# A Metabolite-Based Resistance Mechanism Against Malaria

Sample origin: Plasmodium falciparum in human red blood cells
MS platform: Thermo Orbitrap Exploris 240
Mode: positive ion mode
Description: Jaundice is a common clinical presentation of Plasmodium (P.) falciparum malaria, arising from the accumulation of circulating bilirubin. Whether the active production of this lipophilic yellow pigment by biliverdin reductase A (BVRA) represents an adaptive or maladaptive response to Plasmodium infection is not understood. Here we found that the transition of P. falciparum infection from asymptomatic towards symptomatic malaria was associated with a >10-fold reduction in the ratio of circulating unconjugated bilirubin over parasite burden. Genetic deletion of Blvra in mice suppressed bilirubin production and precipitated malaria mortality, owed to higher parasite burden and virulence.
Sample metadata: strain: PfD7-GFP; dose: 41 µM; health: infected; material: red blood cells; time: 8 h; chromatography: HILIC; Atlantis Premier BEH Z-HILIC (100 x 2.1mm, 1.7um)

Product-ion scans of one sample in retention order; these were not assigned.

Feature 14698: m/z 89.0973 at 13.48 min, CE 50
41.5478 (9), 41.6535 (8), 43.4334 (10), 72.0443 (9), 77.8358 (11), 89.0974 (100)

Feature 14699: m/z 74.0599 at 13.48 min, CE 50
46.0650 (100), 74.0599 (9)

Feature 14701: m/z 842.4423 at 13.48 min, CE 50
110.0708 (100), 120.0805 (26), 129.1022 (22), 315.8602 (15)

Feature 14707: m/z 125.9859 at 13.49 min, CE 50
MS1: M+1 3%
48.0525 (53), 59.0287 (47), 84.9597 (45), 108.0443 (100)

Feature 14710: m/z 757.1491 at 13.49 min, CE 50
471.4556 (96), 618.4025 (100)

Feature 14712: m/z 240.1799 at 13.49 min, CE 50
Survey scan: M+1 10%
70.4818 (100), 80.9336 (86), 143.2014 (90), 187.4076 (100), 217.7415 (83)

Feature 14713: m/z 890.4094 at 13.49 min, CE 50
654.3569 (75), 767.4449 (100)

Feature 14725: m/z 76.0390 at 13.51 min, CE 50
43.3169 (44), 58.0930 (43), 76.0393 (100)

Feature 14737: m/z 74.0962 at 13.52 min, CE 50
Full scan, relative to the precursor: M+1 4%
46.0650 (11), 74.0963 (100)

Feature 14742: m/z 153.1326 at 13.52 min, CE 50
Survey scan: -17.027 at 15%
45.0481 (9), 47.0191 (9), 89.0974 (100), 136.1062 (19)

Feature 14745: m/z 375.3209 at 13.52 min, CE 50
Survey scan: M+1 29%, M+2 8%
56.6725 (80), 66.0027 (100), 82.1686 (84), 119.0638 (86), 135.9395 (83), 192.5852 (88), 278.6611 (89)

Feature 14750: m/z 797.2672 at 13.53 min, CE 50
426.3958 (78), 511.8959 (77), 514.6654 (76), 524.2495 (87), 526.2059 (81), 580.7747 (79), 613.2003 (81), 644.0713 (81), 654.3587 (100), 655.3633 (77), 656.1350 (74), 736.7124 (86), 754.2210 (88), 782.1738 (89)
